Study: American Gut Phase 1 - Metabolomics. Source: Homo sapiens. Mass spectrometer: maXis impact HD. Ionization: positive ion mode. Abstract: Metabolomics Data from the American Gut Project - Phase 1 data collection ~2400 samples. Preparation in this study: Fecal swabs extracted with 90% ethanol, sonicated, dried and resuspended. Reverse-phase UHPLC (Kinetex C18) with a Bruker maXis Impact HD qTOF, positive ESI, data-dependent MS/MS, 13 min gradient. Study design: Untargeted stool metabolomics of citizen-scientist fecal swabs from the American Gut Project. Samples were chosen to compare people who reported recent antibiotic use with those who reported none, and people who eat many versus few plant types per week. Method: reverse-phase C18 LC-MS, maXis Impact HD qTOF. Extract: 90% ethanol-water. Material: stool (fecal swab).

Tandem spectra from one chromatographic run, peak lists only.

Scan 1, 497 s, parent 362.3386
BEGIN PEAKS
82.0387  8
89.0615  7
95.0876  7
111.0777  7
123.1194  7
124.0825  6
127.1182  10
137.1315  8
142.1246  6
144.0928  11
160.1207  7
166.1213  5
171.0802  8
171.1372  9
182.1090  7
187.1454  8
208.1690  5
210.1247  7
214.1407  7
271.1512  10
360.3586  11
362.3413  100
END PEAKS

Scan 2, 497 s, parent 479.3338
BEGIN PEAKS
87.0453  11
89.0575  9
98.9878  6
103.0770  7
121.1035  5
161.1313  4
195.1239  5
199.1496  5
211.0314  12
227.1976  5
267.1740  5
278.2284  5
284.2738  6
290.2474  10
309.1952  6
311.2930  10
331.1744  5
379.2199  5
405.3630  6
433.2649  7
461.3930  4
479.3338  100
END PEAKS

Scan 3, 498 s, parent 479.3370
BEGIN PEAKS
98.9841  19
107.0423  8
143.9600  8
166.0899  12
186.1356  7
188.1008  6
203.1297  8
221.1908  6
268.2651  10
285.2699  10
287.2586  9
296.2870  7
311.2880  27
312.2940  7
417.3965  6
449.3668  8
459.3237  6
463.2966  7
464.2627  10
477.1997  7
477.3308  6
479.3347  100
END PEAKS

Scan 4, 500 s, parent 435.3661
BEGIN PEAKS
98.9844  100
116.9920  3
151.0779  3
163.1485  3
169.1933  2
198.9903  3
203.8893  4
257.2550  3
267.1678  6
270.3113  2
285.1781  2
301.0790  3
312.2580  2
359.3002  3
419.4046  4
433.2771  3
433.3123  2
433.3831  3
END PEAKS

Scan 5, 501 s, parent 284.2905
BEGIN PEAKS
85.1012  9
198.0313  9
209.1563  6
259.8968  6
268.0891  8
284.2926  100
END PEAKS

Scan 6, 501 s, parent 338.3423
BEGIN PEAKS
85.1016  8
97.1028  15
109.1004  7
114.0928  8
123.0901  7
128.1074  6
136.1208  6
142.1214  8
149.1441  8
153.1168  5
154.1245  5
163.1539  5
223.2032  8
233.2158  6
268.2914  7
279.2624  7
296.3336  6
303.3015  6
322.3120  11
336.2662  6
336.3294  8
338.3385  100
END PEAKS

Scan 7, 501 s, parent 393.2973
BEGIN PEAKS
149.0225  20
329.3179  7
355.2601  5
357.3495  4
376.3298  6
391.2964  12
391.4034  4
393.2998  100
END PEAKS

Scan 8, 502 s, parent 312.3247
BEGIN PEAKS
130.1301  13
173.1702  8
181.1606  8
251.0927  6
268.2830  6
272.2663  5
295.2191  5
312.3210  100
END PEAKS

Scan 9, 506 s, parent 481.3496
BEGIN PEAKS
121.0857  6
127.0958  6
131.0299  7
131.1047  5
137.0419  4
169.0886  5
199.1687  5
223.1865  5
310.2331  9
373.3795  5
407.8288  4
420.1435  6
448.4539  5
478.4184  4
479.3882  6
479.7870  7
481.3541  100
END PEAKS

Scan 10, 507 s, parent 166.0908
BEGIN PEAKS
81.0480  13
83.0582  12
124.0868  100
125.0820  28
137.0937  11
END PEAKS

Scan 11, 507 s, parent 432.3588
BEGIN PEAKS
98.9841  59
116.9901  6
119.0874  4
123.1177  7
151.0769  25
153.0521  5
164.0816  15
165.0912  4
177.0994  4
189.0889  9
191.1066  85
192.1106  6
218.1264  5
267.1704  6
308.2018  4
399.3278  5
403.3172  7
414.3542  8
415.3630  12
430.2879  5
430.3842  5
432.3568  100
END PEAKS

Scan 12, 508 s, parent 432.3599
BEGIN PEAKS
85.1052  7
98.9848  100
109.1026  10
116.9771  10
117.0682  12
151.0676  8
152.0791  10
165.0883  20
176.0827  10
189.0901  16
190.1017  8
191.1049  78
192.1111  20
213.0043  11
267.1689  13
325.3365  11
375.2094  7
378.0453  8
414.3476  18
415.3418  7
416.3653  8
432.3606  77
END PEAKS

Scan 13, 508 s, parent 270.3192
BEGIN PEAKS
85.0684  7
85.1030  24
153.1518  5
233.2207  6
252.1957  7
270.3173  100
END PEAKS

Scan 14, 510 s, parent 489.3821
BEGIN PEAKS
96.0874  6
110.1067  6
115.0584  7
135.1019  4
163.0722  5
165.0907  5
195.1112  5
222.0146  5
251.0066  4
255.2153  4
283.2700  5
311.2557  5
311.2917  100
312.2995  25
371.3698  8
377.1753  4
435.2010  4
438.3830  6
474.1891  4
487.3128  16
487.3611  12
487.8326  7
END PEAKS

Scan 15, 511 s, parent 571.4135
BEGIN PEAKS
81.0302  8
99.0791  3
101.0955  3
115.1108  9
117.0908  5
173.1513  14
175.1342  3
185.1347  6
214.1545  12
227.1966  3
231.1953  3
233.1652  3
313.1995  2
429.2801  3
569.3433  2
569.4027  100
571.4141  15
END PEAKS

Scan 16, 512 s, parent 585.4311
BEGIN PEAKS
86.0511  2
103.0766  2
115.0741  5
117.0941  3
123.1189  2
135.0823  2
199.1403  2
227.2008  12
248.9880  3
311.2897  3
312.2964  3
313.1509  2
345.3550  4
372.8371  2
517.3778  2
558.0095  9
582.4070  31
582.4636  2
582.9024  21
583.4153  15
583.9009  3
585.4379  100
END PEAKS

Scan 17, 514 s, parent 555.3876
BEGIN PEAKS
97.1010  2
99.0789  2
123.1001  2
128.0672  3
135.1235  3
227.1983  11
235.1690  5
243.2184  2
254.1665  4
272.2645  2
279.2335  2
284.2909  3
311.2889  6
366.3657  3
374.3066  3
451.1019  2
505.4194  3
537.5123  2
552.5587  3
553.4048  4
553.4608  3
555.3874  100
END PEAKS

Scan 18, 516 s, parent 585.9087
BEGIN PEAKS
81.0321  7
115.1115  10
116.1164  8
117.0923  16
133.0848  11
175.1271  12
184.1769  6
192.1327  5
199.1666  7
201.1589  5
217.1120  5
223.1059  5
225.1903  6
227.1988  100
228.2028  21
255.2345  11
290.9183  5
311.2969  5
345.3544  5
558.0233  11
582.4062  5
585.9103  26
END PEAKS

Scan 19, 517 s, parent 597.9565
BEGIN PEAKS
81.0312  41
101.0955  12
115.1125  100
117.0904  50
173.1544  67
174.1602  12
175.1316  26
185.1307  23
214.1544  29
227.2018  31
233.1744  15
243.1731  27
270.2209  12
311.3239  10
369.2570  16
427.2988  10
429.2874  10
485.3467  12
487.3280  17
595.4155  45
595.8797  12
596.4314  34
END PEAKS

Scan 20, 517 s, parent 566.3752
BEGIN PEAKS
87.0480  5
109.1029  5
183.1730  5
199.1342  6
227.1648  8
227.1999  75
228.2040  20
255.2323  7
280.2685  6
282.2808  9
298.2749  6
310.3087  7
311.2917  14
359.2770  6
375.2679  4
383.2349  5
563.1249  9
563.2660  5
563.5169  5
564.3856  5
564.5387  6
566.3762  100
END PEAKS

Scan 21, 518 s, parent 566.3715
BEGIN PEAKS
133.0851  3
173.1319  2
201.1656  2
227.2011  39
228.2007  4
243.1924  2
255.2228  3
256.2396  3
257.1796  3
279.1888  2
281.2936  2
282.2869  2
283.2709  2
298.2722  5
299.3013  3
310.3109  5
311.2969  4
511.3218  2
546.2964  2
563.8975  5
564.3940  7
566.3730  100
END PEAKS

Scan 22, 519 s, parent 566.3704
BEGIN PEAKS
131.0866  2
142.1670  2
170.0915  2
199.1796  2
227.2001  18
228.2046  3
229.2117  3
255.2296  2
257.1763  2
280.2507  2
282.2766  3
282.2987  4
284.2657  2
298.2652  3
310.3122  4
311.2932  3
385.3187  2
476.3892  2
515.0166  2
563.8966  6
564.3961  5
566.3724  100
END PEAKS

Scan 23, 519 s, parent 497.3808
BEGIN PEAKS
97.1002  2
98.9867  4
116.9971  2
135.1150  2
149.1257  2
159.0861  1
160.0742  5
178.0839  2
255.2328  3
256.2320  2
267.1743  2
320.3389  2
329.1592  2
357.2692  2
453.3563  2
457.3553  2
475.3969  2
494.3051  3
494.5712  13
495.3156  1
495.5706  12
497.3822  100
END PEAKS

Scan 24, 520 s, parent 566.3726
BEGIN PEAKS
96.0889  3
227.1588  3
227.2025  16
228.2041  8
250.2507  3
255.2332  3
264.2650  3
280.2630  6
281.2669  4
282.2790  3
283.2620  3
284.2851  4
298.2685  3
310.3105  3
312.3270  3
327.3383  3
527.5696  3
546.4903  4
553.9180  3
563.8993  3
564.5593  3
566.3712  100
END PEAKS

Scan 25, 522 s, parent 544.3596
BEGIN PEAKS
87.0495  6
106.0496  7
127.1131  4
131.0890  5
137.1017  5
151.0955  4
159.0799  4
227.1964  8
283.2576  7
291.2105  4
311.2910  18
312.2943  4
342.2141  7
382.2642  5
417.1731  4
477.8387  4
534.4949  4
541.5499  8
542.2693  5
542.3790  8
542.5145  5
544.3587  100
END PEAKS

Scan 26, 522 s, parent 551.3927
BEGIN PEAKS
83.0853  2
117.0905  4
204.1862  2
207.1032  2
227.2086  3
261.2288  2
282.2826  4
298.2740  3
329.3030  2
336.2754  3
338.1191  2
339.2722  2
339.3251  39
340.3321  10
381.1589  2
468.4659  2
533.4390  5
535.4713  2
548.0491  2
548.3975  3
549.4583  3
551.3911  100
END PEAKS

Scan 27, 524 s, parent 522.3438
BEGIN PEAKS
97.1010  5
98.9818  5
118.0893  7
149.0921  6
152.0651  6
183.1680  7
197.1836  6
199.1638  5
207.0548  5
215.1812  5
227.2061  19
233.1768  7
236.2455  6
255.2202  10
318.8290  7
339.3150  5
345.3503  6
421.8394  5
509.4137  8
520.3589  6
520.4009  7
522.3488  100
END PEAKS

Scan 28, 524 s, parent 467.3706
BEGIN PEAKS
85.0299  6
97.0663  7
98.9886  9
177.9551  6
188.0372  4
189.0929  5
211.8941  6
229.0475  6
255.2292  5
284.1176  8
299.0618  4
302.0498  6
313.2795  5
323.2700  4
328.2932  4
341.2854  7
345.3492  4
347.3002  4
464.2468  5
465.2400  11
465.3748  5
467.3746  100
END PEAKS

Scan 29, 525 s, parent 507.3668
BEGIN PEAKS
99.0759  4
142.0277  7
142.9380  7
143.0256  6
165.0199  7
172.1203  5
175.1444  7
187.1488  4
223.0970  5
227.1942  6
228.2022  8
239.9906  6
256.2623  14
257.2577  8
267.1186  5
270.2600  6
284.3022  6
339.3303  9
369.3521  17
430.2904  5
505.3328  10
507.3607  100
END PEAKS

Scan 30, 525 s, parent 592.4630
BEGIN PEAKS
115.1152  9
117.0908  46
130.0826  9
135.0988  9
171.1377  100
172.1472  10
175.1331  13
199.1697  19
204.1587  10
227.1963  38
228.2064  12
233.1737  13
255.2286  99
256.2357  34
277.2144  10
283.2617  10
310.3062  33
311.3061  18
312.2929  11
366.2644  9
573.5095  10
590.3651  13
END PEAKS

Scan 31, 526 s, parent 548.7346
BEGIN PEAKS
107.0862  18
115.0750  29
117.0897  81
118.0946  37
123.0798  18
146.1130  19
161.1161  19
173.1334  19
175.1315  93
176.1334  39
199.1673  76
227.2001  45
233.1703  18
234.1709  20
255.2233  32
265.9452  19
297.2695  21
311.2890  100
312.2990  61
349.2550  19
466.2390  19
505.3005  28
END PEAKS

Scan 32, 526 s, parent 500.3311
BEGIN PEAKS
80.9756  10
87.0457  11
88.0487  11
89.0637  10
125.1311  13
183.1700  8
195.1183  9
196.1299  12
203.1801  9
216.1167  8
227.2020  39
230.0510  8
283.2582  16
311.3004  8
314.8113  8
318.9667  8
319.3418  8
324.1396  13
457.3448  9
475.3896  8
497.4169  11
500.3359  100
END PEAKS

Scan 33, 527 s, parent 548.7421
BEGIN PEAKS
97.1032  15
108.0855  45
117.0915  95
118.0911  15
137.0883  15
146.1102  35
171.1409  12
175.1333  79
195.1472  13
199.1682  100
204.1492  17
206.8787  12
227.1989  98
233.1748  49
255.2337  15
311.2928  12
319.1602  17
349.2565  17
508.5434  15
545.3994  23
546.4890  14
547.2343  13
END PEAKS

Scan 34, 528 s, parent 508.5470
BEGIN PEAKS
80.0579  4
85.0697  4
97.1001  2
133.0431  2
142.0254  5
166.1688  2
227.2005  2
256.2632  5
257.2704  3
281.2244  2
284.2906  4
327.2018  2
344.2749  2
370.2604  2
433.3599  2
449.3781  2
505.3293  7
506.4026  2
506.8492  2
508.5402  100
END PEAKS

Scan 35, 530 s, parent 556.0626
BEGIN PEAKS
81.0318  17
82.0381  10
87.0443  8
95.0865  10
99.0815  10
111.1210  7
115.0764  10
117.0918  45
124.0831  8
159.1378  5
162.1350  8
175.1355  21
176.1419  10
186.1244  12
215.1416  11
221.1466  5
227.1976  8
233.1734  14
244.1673  12
553.3318  19
553.4061  100
554.4088  44
END PEAKS

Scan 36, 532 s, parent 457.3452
BEGIN PEAKS
120.0676  8
135.1150  7
137.0137  8
190.9011  5
270.2445  11
289.1599  8
312.1850  6
358.3424  8
403.4120  6
440.3562  6
454.5322  8
457.3485  100
END PEAKS

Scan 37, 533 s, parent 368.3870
BEGIN PEAKS
183.1834  13
184.2055  8
200.1950  12
228.2302  5
283.1598  9
285.0172  7
308.1864  8
319.7986  7
350.3100  8
366.3670  19
368.3853  100
END PEAKS

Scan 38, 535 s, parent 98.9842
BEGIN PEAKS
97.0735  6
98.9849  100
END PEAKS

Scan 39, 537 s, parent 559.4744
BEGIN PEAKS
81.0312  43
95.0891  55
124.0868  74
125.0563  67
136.1157  52
137.1326  83
145.1002  71
170.0433  53
189.1588  45
194.1044  50
203.1820  48
233.1781  57
246.2316  45
266.2837  60
302.2062  47
339.3272  53
351.2475  64
405.3876  50
409.3413  43
461.3603  59
539.4390  57
557.4475  100
END PEAKS

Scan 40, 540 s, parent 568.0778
BEGIN PEAKS
117.0894  45
118.0920  19
146.1109  50
175.1328  100
176.1440  11
204.1513  22
231.0878  15
233.1750  31
262.2491  22
280.2621  25
281.2648  12
282.2513  13
282.2796  32
283.2635  19
298.2706  26
310.3060  52
311.3133  16
315.2789  13
327.3388  24
529.5014  13
565.5569  46
566.5479  57
END PEAKS

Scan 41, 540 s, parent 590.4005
BEGIN PEAKS
101.0617  19
133.0976  16
157.1040  17
227.1964  21
233.1792  35
273.1852  23
310.3178  21
323.2427  15
341.0952  16
366.2763  21
389.2474  22
409.7746  16
543.4854  16
559.0232  19
569.5317  32
576.1523  17
587.4313  31
587.5535  25
588.3835  63
588.4818  29
588.5270  22
590.3978  100
END PEAKS

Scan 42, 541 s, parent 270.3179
BEGIN PEAKS
150.0438  4
175.1065  4
211.1648  3
251.1957  3
253.0366  3
270.3161  100
END PEAKS

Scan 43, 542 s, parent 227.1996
BEGIN PEAKS
97.0767  8
186.2235  5
227.1982  100
END PEAKS

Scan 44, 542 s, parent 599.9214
BEGIN PEAKS
99.0817  13
112.0774  13
133.0968  13
166.0927  18
168.0721  15
171.1187  14
175.1332  12
213.0119  12
227.2034  59
228.1989  14
228.2190  12
243.1212  12
255.1879  12
255.2298  36
273.1805  15
303.1986  14
372.2230  12
526.8683  12
591.9213  12
597.4445  19
598.3909  13
599.9210  100
END PEAKS

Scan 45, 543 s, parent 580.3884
BEGIN PEAKS
95.0885  10
98.9854  11
117.0927  14
149.1309  8
175.1355  9
227.2027  42
228.2094  10
233.1778  8
247.8352  8
255.2313  28
256.2357  12
257.2003  7
273.1870  8
283.2820  7
324.2915  9
325.3106  7
405.3607  8
496.3373  8
561.4972  11
564.5071  8
577.9088  10
580.3894  100
END PEAKS

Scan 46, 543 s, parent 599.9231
BEGIN PEAKS
87.0436  25
89.0635  14
115.0699  16
125.0969  14
175.1329  19
213.0079  15
217.1388  12
227.2003  100
234.1617  17
250.1851  13
255.2295  48
256.2359  34
257.2375  13
284.2522  15
306.2000  15
342.1248  14
421.2415  13
447.3074  12
471.3040  12
540.4123  14
597.4583  17
599.9201  56
END PEAKS

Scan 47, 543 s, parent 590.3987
BEGIN PEAKS
81.0315  11
97.0746  16
124.0054  13
186.1295  22
227.1986  52
228.2097  12
234.1805  14
237.1758  8
247.8311  14
255.2339  25
310.3089  16
311.3177  13
348.1742  8
369.3626  11
447.3008  9
587.3752  18
587.4990  20
587.5450  12
588.3865  25
588.4604  9
588.5534  15
590.3957  100
END PEAKS

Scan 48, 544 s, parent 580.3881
BEGIN PEAKS
117.0921  6
123.1176  4
157.1046  4
165.1367  3
191.1397  3
227.1972  14
228.2014  3
233.1700  4
255.2309  12
256.2387  4
279.2402  5
282.2803  5
283.2807  8
310.3275  3
332.2147  3
505.3744  3
543.4741  3
561.4865  5
577.3857  5
577.9027  8
578.4065  4
580.3874  100
END PEAKS

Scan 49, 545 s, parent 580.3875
BEGIN PEAKS
117.0916  7
173.1161  2
175.1310  3
215.1448  3
227.1987  16
228.2019  3
255.2324  6
256.2350  4
282.2824  5
305.2537  2
310.3076  3
313.1945  3
323.3036  3
324.2994  3
331.2189  2
535.5203  2
561.4890  2
563.4933  3
577.4858  3
577.9152  7
578.4008  6
580.3895  100
END PEAKS

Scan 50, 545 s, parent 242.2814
BEGIN PEAKS
85.1025  10
149.1111  5
161.1170  4
184.0615  2
200.0476  2
208.1400  5
233.8954  3
242.2818  100
END PEAKS

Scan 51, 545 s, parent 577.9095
BEGIN PEAKS
81.0708  39
108.0880  35
157.0909  25
173.1203  26
175.1273  30
186.1187  35
189.1981  34
227.1993  74
230.2353  27
233.1705  25
244.1629  73
255.2307  100
282.2793  37
296.2550  26
315.2159  25
324.2834  34
341.3102  30
429.2759  33
461.3636  43
561.4686  32
575.3925  51
576.3789  43
END PEAKS

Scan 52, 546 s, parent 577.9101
BEGIN PEAKS
117.0913  71
119.0823  26
123.1222  26
157.1240  36
186.1249  87
215.1454  53
227.2030  47
228.2030  58
233.1719  40
244.1741  23
255.2330  31
282.2756  29
324.2828  39
411.4162  28
558.4629  36
559.4774  26
560.4829  29
561.4902  37
562.5001  33
574.9337  23
575.3849  100
575.4526  27
END PEAKS

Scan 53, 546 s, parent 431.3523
BEGIN PEAKS
83.0486  4
85.1010  9
98.9617  3
98.9846  100
99.1183  3
116.9949  10
149.1009  5
151.0751  7
152.1562  5
161.0603  5
163.8865  3
165.0905  15
167.0703  33
177.0871  5
189.0928  6
203.1469  4
267.1692  5
413.3361  8
428.3830  7
429.3057  5
429.3782  13
431.3475  51
END PEAKS

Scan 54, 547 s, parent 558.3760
BEGIN PEAKS
87.0449  3
95.0906  3
117.0928  5
124.0862  24
126.0650  4
133.0881  4
197.1154  3
203.1258  3
209.1697  4
227.1998  6
228.2043  3
255.2331  4
256.2369  3
265.2257  3
283.2548  3
301.2256  3
344.8623  3
520.4974  3
541.4464  3
555.4470  3
556.5341  3
558.3737  100
END PEAKS

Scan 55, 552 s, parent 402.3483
BEGIN PEAKS
97.1020  3
121.0625  3
135.0801  3
136.0548  19
136.0895  3
137.0610  32
138.0658  10
139.0684  4
148.0491  2
150.0665  8
163.0751  9
164.0780  8
177.0910  31
178.0946  6
183.1087  2
191.1073  2
227.1926  3
343.2169  2
365.1116  2
399.3791  3
400.3626  5
402.3476  100
END PEAKS

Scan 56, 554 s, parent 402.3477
BEGIN PEAKS
81.0699  6
97.1033  7
124.0534  4
133.0609  5
136.0506  13
137.0606  17
138.0676  22
149.0642  6
154.1693  5
163.0762  12
177.0898  29
178.0938  8
185.0721  5
191.1051  6
192.1089  6
198.1834  5
338.3412  9
343.2522  7
347.1297  6
400.2500  7
400.3180  10
402.3486  100
END PEAKS

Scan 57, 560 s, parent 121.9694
BEGIN PEAKS
106.1171  19
121.9673  100
END PEAKS

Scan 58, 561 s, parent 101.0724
BEGIN PEAKS
100.0768  24
101.0712  100
END PEAKS

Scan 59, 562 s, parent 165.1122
BEGIN PEAKS
84.0453  16
106.0549  15
124.0885  100
138.1089  11
147.0908  14
148.0882  50
160.9774  23
END PEAKS

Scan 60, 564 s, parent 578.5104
BEGIN PEAKS
97.0979  15
121.0968  8
129.0866  11
151.1459  8
173.1159  8
175.9525  7
215.0831  9
227.1999  16
275.2053  8
278.2119  9
283.2430  10
366.4313  10
387.3199  11
435.3456  8
534.4680  9
561.4970  11
575.3734  42
575.4089  51
575.9035  16
576.3810  23
576.4204  26
578.5121  100
END PEAKS
